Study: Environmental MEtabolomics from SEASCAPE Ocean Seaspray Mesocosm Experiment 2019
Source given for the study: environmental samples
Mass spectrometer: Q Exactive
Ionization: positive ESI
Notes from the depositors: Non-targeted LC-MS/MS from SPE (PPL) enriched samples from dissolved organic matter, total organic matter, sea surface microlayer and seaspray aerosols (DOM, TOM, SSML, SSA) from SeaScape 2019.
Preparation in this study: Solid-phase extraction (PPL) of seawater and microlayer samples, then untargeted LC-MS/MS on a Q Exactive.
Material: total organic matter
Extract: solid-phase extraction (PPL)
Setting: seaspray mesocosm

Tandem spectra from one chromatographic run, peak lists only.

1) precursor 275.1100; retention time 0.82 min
"M/Z","Intensity"
"80.9476","4.0"
"82.9447","3.0"
"156.9544","3.3"
"164.9209","1.3"
"217.1044","7.6"
"227.1039","0.8"
"257.1302","1.6"
"260.0995","3.1"
"275.1115","100.0"

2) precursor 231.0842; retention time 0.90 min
"M/Z","Intensity"
"53.0376","1.6"
"104.0512","1.6"
"135.1360","1.5"
"157.1011","1.6"
"175.7893","1.6"
"197.2199","1.8"
"197.8280","1.5"
"202.1223","1.7"
"214.1236","2.4"
"231.0841","100.0"

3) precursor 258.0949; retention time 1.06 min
"M/Z","Intensity"
"71.0487","2.6"
"108.9834","2.4"
"114.0923","2.6"
"123.1168","5.1"
"124.0219","2.5"
"148.1713","2.5"
"199.8938","2.6"
"240.1223","3.8"
"240.1597","4.6"
"258.0937","100.0"

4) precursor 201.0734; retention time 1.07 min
"M/Z","Intensity"
"114.0550","1.4"
"130.0866","1.5"
"135.0598","1.6"
"146.9738","1.6"
"148.0188","1.4"
"161.9968","1.5"
"173.0960","2.3"
"177.0694","2.5"
"183.0787","2.5"
"201.0742","100.0"

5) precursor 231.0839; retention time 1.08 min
"M/Z","Intensity"
"61.9476","1.0"
"62.8919","1.1"
"97.0651","1.0"
"130.0863","2.1"
"148.9570","1.1"
"157.1011","2.2"
"199.0571","1.3"
"203.1184","1.8"
"220.9155","1.1"
"231.0838","100.0"

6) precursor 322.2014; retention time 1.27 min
"M/Z","Intensity"
"100.0761","0.8"
"103.9456","0.7"
"153.1478","0.8"
"162.1130","0.8"
"277.1562","0.7"
"290.1630","2.1"
"304.0821","1.7"
"304.1255","1.9"
"304.1610","1.8"
"322.2049","100.0"

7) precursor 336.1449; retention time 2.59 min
"M/Z","Intensity"
"230.1180","15.1"
"273.1227","17.2"
"274.1094","25.6"
"277.1201","24.9"
"291.1344","18.9"
"293.1507","14.4"
"301.1205","33.1"
"305.1160","19.7"
"309.1112","16.5"
"319.1299","100.0"

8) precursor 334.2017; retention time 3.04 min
"M/Z","Intensity"
"92.0649","1.2"
"216.1011","1.2"
"260.0917","1.1"
"288.1251","1.9"
"289.1187","1.4"
"306.1381","1.4"
"316.1241","1.8"
"316.1585","1.8"
"316.1917","1.4"
"334.2036","100.0"

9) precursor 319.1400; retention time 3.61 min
"M/Z","Intensity"
"213.0922","1.1"
"259.1085","1.1"
"261.1312","12.6"
"273.1234","1.4"
"275.1416","1.1"
"291.1369","1.3"
"301.0851","1.1"
"301.1212","3.4"
"301.1584","2.0"
"319.1392","100.0"

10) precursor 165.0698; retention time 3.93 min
"M/Z","Intensity"
"105.0702","0.7"
"109.0652","0.8"
"119.0855","1.6"
"123.0805","1.5"
"137.0600","1.4"
"137.0704","0.7"
"137.0963","2.5"
"147.0807","1.4"
"150.0244","0.8"
"165.0695","100.0"

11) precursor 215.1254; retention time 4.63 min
"M/Z","Intensity"
"145.1013","0.9"
"159.0804","1.9"
"159.1161","1.3"
"169.1010","1.5"
"171.0800","1.1"
"173.0954","1.1"
"187.0739","2.2"
"187.1106","2.3"
"197.0952","1.4"
"215.1257","100.0"

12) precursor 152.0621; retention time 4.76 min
"M/Z","Intensity"
"110.0598","1.1"
"124.0757","4.3"
"146.0687","0.6"
"152.0620","100.0"

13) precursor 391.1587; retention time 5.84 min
"M/Z","Intensity"
"149.0259","5.4"
"299.0659","2.8"
"327.1283","1.5"
"331.1288","2.4"
"333.1522","40.2"
"345.1396","2.6"
"359.1220","2.1"
"373.1389","3.5"
"373.1755","1.7"
"391.1564","100.0"

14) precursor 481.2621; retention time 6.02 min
"M/Z","Intensity"
"480.1571","0.5"
"480.1855","0.7"
"480.2426","12.6"
"481.1760","5.2"
"481.2036","5.7"
"481.2624","100.0"

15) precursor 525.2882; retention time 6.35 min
"M/Z","Intensity"
"524.2697","3.5"
"525.1904","5.6"
"525.2262","10.0"
"525.2885","100.0"

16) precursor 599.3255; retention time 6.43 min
"M/Z","Intensity"
"599.2062","5.7"
"599.2524","14.8"
"599.3497","100.0"

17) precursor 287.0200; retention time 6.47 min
"M/Z","Intensity"
"68.0493","3.6"
"108.0443","36.5"
"132.0138","3.6"
"156.0115","100.0"
"158.0070","13.0"

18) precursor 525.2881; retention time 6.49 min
"M/Z","Intensity"
"525.1899","5.6"
"525.2261","10.9"
"525.3041","100.0"
"525.3861","3.1"

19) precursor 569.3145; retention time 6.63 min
"M/Z","Intensity"
"564.8918","100.0"

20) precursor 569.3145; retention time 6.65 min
"M/Z","Intensity"
"568.2957","2.2"
"569.2047","5.2"
"569.2462","11.2"
"569.3337","100.0"
"569.4265","3.0"

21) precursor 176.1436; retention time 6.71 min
"M/Z","Intensity"
"120.0808","100.0"
"176.1436","40.0"

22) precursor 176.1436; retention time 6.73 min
"M/Z","Intensity"
"120.0808","100.0"
"176.1435","39.9"

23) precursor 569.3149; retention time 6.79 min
"M/Z","Intensity"
"568.2960","4.0"
"569.2039","5.2"
"569.2452","10.2"
"569.3330","100.0"
"569.4263","2.7"

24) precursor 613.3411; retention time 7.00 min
"M/Z","Intensity"
"101.0593","100.0"

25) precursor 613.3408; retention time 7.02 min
"M/Z","Intensity"
"101.0600","100.0"

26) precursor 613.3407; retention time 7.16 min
"M/Z","Intensity"
"612.3423","4.3"
"613.2170","5.4"
"613.2634","11.5"
"613.3616","100.0"
"613.4647","3.2"

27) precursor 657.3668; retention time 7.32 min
"M/Z","Intensity"
"657.2280","4.6"
"657.2834","16.9"
"657.3951","100.0"
"657.5033","4.3"

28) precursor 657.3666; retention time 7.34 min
"M/Z","Intensity"
"657.2292","4.4"
"657.2847","17.3"
"657.3968","100.0"
"657.5052","4.4"

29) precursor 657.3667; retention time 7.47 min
"M/Z","Intensity"
"188.0813","100.0"

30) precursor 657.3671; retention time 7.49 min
"M/Z","Intensity"
"651.9227","100.0"

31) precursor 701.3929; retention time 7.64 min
"M/Z","Intensity"
"701.2408","4.9"
"701.3048","20.0"
"701.4283","100.0"
"701.5430","5.6"

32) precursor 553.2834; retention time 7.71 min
"M/Z","Intensity"
"495.2888","100.0"

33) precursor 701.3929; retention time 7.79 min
"M/Z","Intensity"
"695.3096","100.0"

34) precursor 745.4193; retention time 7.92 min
"M/Z","Intensity"
"520.8016","100.0"

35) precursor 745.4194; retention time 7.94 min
"M/Z","Intensity"
"745.2521","6.2"
"745.3220","18.0"
"745.4539","100.0"
"745.5859","5.1"

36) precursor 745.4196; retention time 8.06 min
"M/Z","Intensity"
"679.5165","100.0"

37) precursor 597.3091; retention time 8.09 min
"M/Z","Intensity"
"539.3044","100.0"

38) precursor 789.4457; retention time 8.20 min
"M/Z","Intensity"
"392.6440","100.0"

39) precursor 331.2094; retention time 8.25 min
"M/Z","Intensity"
"229.1830","1.0"
"331.2098","100.0"

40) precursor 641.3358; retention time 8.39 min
"M/Z","Intensity"
"583.3491","100.0"

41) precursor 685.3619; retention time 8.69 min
"M/Z","Intensity"
"297.0563","100.0"

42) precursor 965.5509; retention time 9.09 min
"M/Z","Intensity"
"381.7810","100.0"

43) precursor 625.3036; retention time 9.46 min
"M/Z","Intensity"
"86.9670","100.0"

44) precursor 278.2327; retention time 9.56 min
"M/Z","Intensity"
"164.9576","8.7"
"190.0863","8.8"
"192.1023","12.3"
"194.0802","9.2"
"206.1905","100.0"
"218.1198","15.6"
"232.0991","9.8"
"232.1353","16.9"
"233.1328","14.7"
"246.1156","15.5"

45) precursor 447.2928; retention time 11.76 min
"M/Z","Intensity"
"446.2023","1.1"
"446.2297","1.2"
"446.2811","18.3"
"447.2158","5.9"
"447.2416","6.1"
"447.2929","100.0"

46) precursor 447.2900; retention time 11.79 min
"M/Z","Intensity"
"446.2037","1.4"
"446.2300","1.7"
"446.2812","25.8"
"447.2160","7.0"
"447.2422","6.1"
"447.2930","100.0"

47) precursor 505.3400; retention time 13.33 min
"M/Z","Intensity"
"504.2303","1.6"
"504.2631","2.9"
"504.3231","33.4"
"505.2418","5.1"
"505.2746","9.0"
"505.3347","100.0"

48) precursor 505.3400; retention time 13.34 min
"M/Z","Intensity"
"504.2306","1.5"
"504.2611","2.0"
"504.3233","29.5"
"505.2419","5.4"
"505.2726","6.5"
"505.3350","100.0"

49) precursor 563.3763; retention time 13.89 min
"M/Z","Intensity"
"403.1806","100.0"

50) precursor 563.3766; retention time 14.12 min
"M/Z","Intensity"
"563.2677","6.0"
"563.3104","13.3"
"563.3970","100.0"

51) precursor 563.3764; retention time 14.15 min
"M/Z","Intensity"
"563.2671","5.8"
"563.3079","10.9"
"563.3953","100.0"

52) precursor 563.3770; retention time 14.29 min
"M/Z","Intensity"
"563.2673","5.8"
"563.3109","14.7"
"563.3977","100.0"

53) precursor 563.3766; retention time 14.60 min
"M/Z","Intensity"
"559.0179","100.0"

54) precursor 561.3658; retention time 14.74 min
"M/Z","Intensity"
"561.2521","5.3"
"561.2924","10.2"
"561.3615","100.0"

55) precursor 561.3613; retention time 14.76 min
"M/Z","Intensity"
"561.2527","5.5"
"561.2936","11.5"
"561.3796","100.0"
"561.4701","3.1"

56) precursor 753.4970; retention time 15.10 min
"M/Z","Intensity"
"94.8778","95.3"
"176.2036","91.7"
"182.0200","92.5"
"188.9993","93.8"
"262.1858","90.6"
"417.9099","100.0"
"419.3899","94.2"
"435.2364","91.2"
"556.5032","97.0"
"635.7051","92.0"

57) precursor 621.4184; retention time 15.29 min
"M/Z","Intensity"
"168.0784","100.0"
"184.0737","94.5"

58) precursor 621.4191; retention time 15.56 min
"M/Z","Intensity"
"621.2933","5.8"
"621.3431","15.0"
"621.4445","100.0"
"621.5466","4.1"

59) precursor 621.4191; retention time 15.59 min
"M/Z","Intensity"
"621.2915","6.2"
"621.3416","14.0"
"621.4420","100.0"
"621.5450","3.8"

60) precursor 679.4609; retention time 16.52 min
"M/Z","Intensity"
"184.0717","100.0"
"547.4027","86.4"

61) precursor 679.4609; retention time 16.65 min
"M/Z","Intensity"
"673.6817","100.0"

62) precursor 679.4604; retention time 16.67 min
"M/Z","Intensity"
"679.3177","6.7"
"679.3774","19.2"
"679.4935","100.0"
"679.6057","5.6"

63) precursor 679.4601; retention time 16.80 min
"M/Z","Intensity"
"679.3170","5.9"
"679.3714","14.1"
"679.4893","100.0"

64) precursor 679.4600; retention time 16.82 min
"M/Z","Intensity"
"679.3181","6.4"
"679.3760","18.1"
"679.4932","100.0"
"679.6055","5.8"

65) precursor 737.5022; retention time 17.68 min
"M/Z","Intensity"
"353.1784","100.0"

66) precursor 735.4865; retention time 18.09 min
"M/Z","Intensity"
"104.1065","100.0"

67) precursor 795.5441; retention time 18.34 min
"M/Z","Intensity"
"795.3596","6.0"
"795.4447","30.0"
"795.5934","100.0"
"795.7264","7.2"

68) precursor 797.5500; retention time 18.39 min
"M/Z","Intensity"
"87.9559","95.4"
"90.8643","97.1"
"120.1429","92.3"
"128.0661","100.0"
"162.8527","93.3"
"323.3761","98.1"
"362.1083","92.3"
"429.8438","94.6"
"590.9070","92.0"
"710.2172","94.2"

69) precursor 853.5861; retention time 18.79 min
"M/Z","Intensity"
"853.3832","6.6"
"853.4740","27.9"
"853.6403","100.0"
"853.7911","6.5"

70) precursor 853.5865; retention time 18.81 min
"M/Z","Intensity"
"853.2946","2.7"
"853.3832","7.0"
"853.4780","34.8"
"853.6459","100.0"
"853.7902","7.6"

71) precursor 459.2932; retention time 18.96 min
"M/Z","Intensity"
"89.0595","100.0"
"133.0866","63.6"

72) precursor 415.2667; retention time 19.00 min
"M/Z","Intensity"
"89.0597","0.8"
"415.2635","100.0"

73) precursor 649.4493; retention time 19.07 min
"M/Z","Intensity"
"184.0734","94.3"
"429.2883","33.8"
"481.2628","85.2"
"487.3223","100.0"

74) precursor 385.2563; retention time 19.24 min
"M/Z","Intensity"
"327.2509","4.2"
"328.2542","0.8"
"385.2600","100.0"

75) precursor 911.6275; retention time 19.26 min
"M/Z","Intensity"
"911.4032","7.0"
"911.5060","31.3"
"911.6912","100.0"
"911.8543","7.0"

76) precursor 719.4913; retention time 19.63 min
"M/Z","Intensity"
"70.0652","34.6"
"115.0865","77.3"
"677.4764","100.0"
"678.4790","49.0"

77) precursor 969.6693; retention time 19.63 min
"M/Z","Intensity"
"112.8558","87.9"
"118.8746","87.4"
"141.9258","93.4"
"290.0930","88.4"
"439.7524","90.0"
"560.3110","85.6"
"766.7106","100.0"
"848.1271","85.9"
"867.0302","87.2"
"892.6186","98.7"

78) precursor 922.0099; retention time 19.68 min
"M/Z","Intensity"
"247.9328","38.7"
"250.9125","31.3"
"321.9297","100.0"
"341.9360","44.7"
"433.9433","40.9"
"453.9499","59.8"
"565.9634","69.7"
"677.9776","52.3"
"789.9905","40.2"
"922.0114","54.2"

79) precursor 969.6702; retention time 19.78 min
"M/Z","Intensity"
"180.8571","86.7"
"234.7363","97.3"
"280.3087","100.0"
"331.2130","79.7"
"544.6393","83.8"
"604.6713","87.0"
"611.5421","80.1"
"759.0034","81.1"
"779.2622","86.7"
"781.8754","80.8"

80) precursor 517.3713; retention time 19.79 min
"M/Z","Intensity"
"517.2751","5.4"
"517.3102","11.1"
"517.3875","100.0"
"517.4670","3.1"

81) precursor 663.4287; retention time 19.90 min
"M/Z","Intensity"
"184.0735","100.0"
"657.8809","47.9"

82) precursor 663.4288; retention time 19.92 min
"M/Z","Intensity"
"172.9184","52.3"
"184.0729","100.0"
"357.8291","50.5"

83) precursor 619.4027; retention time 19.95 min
"M/Z","Intensity"
"619.2779","6.2"
"619.3289","16.8"
"619.4301","100.0"
"619.5285","5.2"

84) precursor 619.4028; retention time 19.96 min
"M/Z","Intensity"
"619.2775","5.9"
"619.3259","15.2"
"619.4287","100.0"
"619.5276","4.6"

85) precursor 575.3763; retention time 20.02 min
"M/Z","Intensity"
"233.1540","100.0"

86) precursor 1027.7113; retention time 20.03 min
"M/Z","Intensity"
"71.9039","82.5"
"105.0101","95.9"
"125.1638","89.9"
"126.8763","87.1"
"370.0637","89.7"
"379.9278","98.8"
"386.4293","82.7"
"557.5861","100.0"
"564.7239","98.4"
"624.9338","95.5"

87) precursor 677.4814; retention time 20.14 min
"M/Z","Intensity"
"81.0708","40.6"
"184.0733","100.0"
"446.3557","55.0"

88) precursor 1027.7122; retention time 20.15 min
"M/Z","Intensity"
"150.7932","100.0"
"153.7659","78.4"
"349.8477","89.8"

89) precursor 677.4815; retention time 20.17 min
"M/Z","Intensity"
"184.0740","100.0"
"203.8738","33.1"
"364.8530","34.2"

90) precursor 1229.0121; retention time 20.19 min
"M/Z","Intensity"
"175.9890","14.1"
"247.9329","33.1"
"321.9299","37.9"
"330.9064","90.6"
"404.9034","100.0"
"424.9093","15.8"
"516.9337","66.3"
"536.9412","29.8"
"628.9583","24.1"
"648.9673","16.5"

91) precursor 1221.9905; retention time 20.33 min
"M/Z","Intensity"
"95.0102","15.2"
"245.9369","27.5"
"247.9325","100.0"
"248.9159","11.2"
"250.9123","74.4"
"265.9429","12.7"
"283.9101","10.6"
"391.9327","37.5"
"533.9366","10.2"
"553.9428","22.0"

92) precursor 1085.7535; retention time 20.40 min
"M/Z","Intensity"
"1085.4590","9.1"
"1085.6130","54.2"
"1085.8499","100.0"
"1086.0461","8.0"

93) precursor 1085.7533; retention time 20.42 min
"M/Z","Intensity"
"203.9422","98.8"
"662.4120","100.0"
"925.5302","99.3"
"982.7001","99.5"

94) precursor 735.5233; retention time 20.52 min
"M/Z","Intensity"
"735.3622","5.6"
"735.4284","19.2"
"735.5605","100.0"
"735.6861","5.9"

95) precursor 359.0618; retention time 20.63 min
"M/Z","Intensity"
"268.9788","77.3"
"272.9738","5.6"
"283.0309","14.5"
"285.0102","10.5"
"286.9894","57.5"
"288.9687","14.3"
"303.0207","5.7"
"305.0002","29.2"
"345.0102","7.1"
"359.0621","100.0"

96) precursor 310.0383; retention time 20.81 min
"M/Z","Intensity"
"229.0018","11.1"
"247.0120","7.6"
"287.0219","3.4"
"305.0331","100.0"

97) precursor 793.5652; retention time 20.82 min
"M/Z","Intensity"
"344.7218","100.0"

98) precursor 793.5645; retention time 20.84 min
"M/Z","Intensity"
"205.9812","100.0"

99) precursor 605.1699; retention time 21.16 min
"M/Z","Intensity"
"63.8930","10.1"
"65.0136","11.1"
"151.9502","12.4"
"173.0972","10.4"
"232.0216","12.6"
"233.1534","100.0"
"424.9679","13.7"
"454.5213","11.7"
"583.6398","11.0"
"605.1724","67.6"

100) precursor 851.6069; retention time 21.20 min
"M/Z","Intensity"
"851.4993","35.4"
"851.6664","100.0"
"851.8093","7.9"

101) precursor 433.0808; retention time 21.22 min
"M/Z","Intensity"
"91.0574","100.0"
"93.0365","11.2"
"169.0683","77.8"
"268.9788","27.6"
"285.0102","50.2"
"286.9895","21.5"
"303.0208","33.5"
"323.1381","7.0"
"345.0103","35.3"
"433.0805","24.1"

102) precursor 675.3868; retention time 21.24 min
"M/Z","Intensity"
"473.2675","19.1"
"529.3463","100.0"
"530.3499","34.8"
"572.3312","74.3"
"573.3366","41.0"
"587.3576","94.3"
"588.3606","34.7"
"589.3733","80.9"
"590.3771","27.7"
"615.3907","30.0"

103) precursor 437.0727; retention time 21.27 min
"M/Z","Intensity"
"268.9789","99.8"
"272.9742","4.7"
"285.0102","21.9"
"286.9895","92.7"
"288.9687","14.2"
"303.0207","13.2"
"305.0000","50.8"
"345.0099","15.7"
"361.0416","100.0"
"379.0518","17.1"

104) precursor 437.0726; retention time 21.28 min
"M/Z","Intensity"
"268.9790","99.1"
"272.9739","5.3"
"285.0104","21.3"
"286.9896","90.2"
"288.9688","15.0"
"303.0208","12.2"
"305.0002","49.2"
"345.0104","14.2"
"361.0417","100.0"
"379.0522","17.5"

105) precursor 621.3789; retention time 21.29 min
"M/Z","Intensity"
"233.1536","22.4"
"314.1856","49.1"
"387.2156","13.2"
"391.2638","23.1"
"395.2220","17.2"
"449.2677","19.0"
"451.2846","100.0"
"505.3304","23.9"
"533.2552","32.8"
"561.2669","58.3"

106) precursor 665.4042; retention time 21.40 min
"M/Z","Intensity"
"167.0317","10.3"
"184.0734","10.6"
"186.2218","10.2"
"233.1541","12.6"
"249.1848","100.0"
"250.1895","6.1"
"271.1679","11.2"
"385.1994","36.9"
"417.2230","15.0"
"544.4061","8.6"

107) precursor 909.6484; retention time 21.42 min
"M/Z","Intensity"
"728.5137","100.0"

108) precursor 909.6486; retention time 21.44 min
"M/Z","Intensity"
"60.5333","100.0"

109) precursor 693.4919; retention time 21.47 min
"M/Z","Intensity"
"81.0178","49.6"
"108.1421","49.0"
"128.9176","49.3"
"184.0730","100.0"
"276.7186","51.8"
"349.8043","48.3"
"369.8476","61.0"
"562.7416","52.6"
"601.7547","49.9"
"687.7360","56.4"

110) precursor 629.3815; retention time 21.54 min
"M/Z","Intensity"
"543.3630","17.3"
"544.3682","9.0"
"555.2427","12.4"
"555.3283","100.0"
"556.2458","6.2"
"556.3316","47.8"
"587.2630","11.2"
"587.3582","84.4"
"588.3608","42.8"
"589.3429","6.2"

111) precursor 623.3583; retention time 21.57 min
"M/Z","Intensity"
"233.1540","38.2"
"447.2510","19.2"
"451.2861","7.9"
"452.2928","9.9"
"453.2922","27.7"
"503.2563","8.7"
"503.3160","100.0"
"507.2776","35.7"
"545.2707","20.0"
"563.3414","33.4"

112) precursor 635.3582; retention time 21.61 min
"M/Z","Intensity"
"241.1568","6.2"
"249.1854","78.2"
"271.1310","7.4"
"299.1625","14.5"
"313.1781","19.1"
"314.1858","100.0"
"329.1365","46.6"
"331.1517","3.8"
"371.1842","5.5"
"387.2145","7.8"

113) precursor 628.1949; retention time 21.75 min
"M/Z","Intensity"
"144.1016","9.5"
"189.0152","16.0"
"236.1495","49.2"
"301.1413","38.9"
"349.2352","100.0"
"350.2388","21.5"
"367.2491","15.1"
"400.3118","10.1"
"418.3169","22.0"
"446.3482","31.6"

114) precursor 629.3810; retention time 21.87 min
"M/Z","Intensity"
"323.1631","23.0"
"324.1657","22.0"
"368.1590","28.9"
"369.1631","36.5"
"410.2057","46.5"
"411.2101","75.8"
"544.3665","35.3"
"556.3125","100.0"
"588.3597","96.5"
"598.3821","50.7"

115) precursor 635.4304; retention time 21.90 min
"M/Z","Intensity"
"241.1563","6.6"
"249.1854","22.7"
"271.1307","5.3"
"299.1619","16.6"
"313.1777","11.0"
"314.1854","100.0"
"329.1369","11.2"
"331.1546","4.2"

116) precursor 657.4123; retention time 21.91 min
"M/Z","Intensity"
"485.3505","4.3"
"529.3300","5.5"
"555.2392","9.0"
"555.3080","100.0"
"556.3121","34.8"
"571.3766","13.5"
"573.3195","12.2"
"615.2870","4.7"
"615.3867","51.3"
"616.3702","17.2"

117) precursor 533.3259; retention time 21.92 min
"M/Z","Intensity"
"233.1536","21.1"
"271.0968","100.0"
"319.1330","40.3"
"337.1439","22.4"
"347.1282","32.8"
"365.1391","56.2"
"375.1956","24.9"
"403.1897","26.6"
"421.2007","49.5"
"505.2609","74.6"

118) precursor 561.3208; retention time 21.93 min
"M/Z","Intensity"
"233.1535","15.8"
"301.1071","6.3"
"301.1798","4.1"
"505.2382","5.0"
"505.2707","8.2"
"505.3312","100.0"
"506.3348","30.1"
"533.3267","6.0"
"546.3152","8.8"
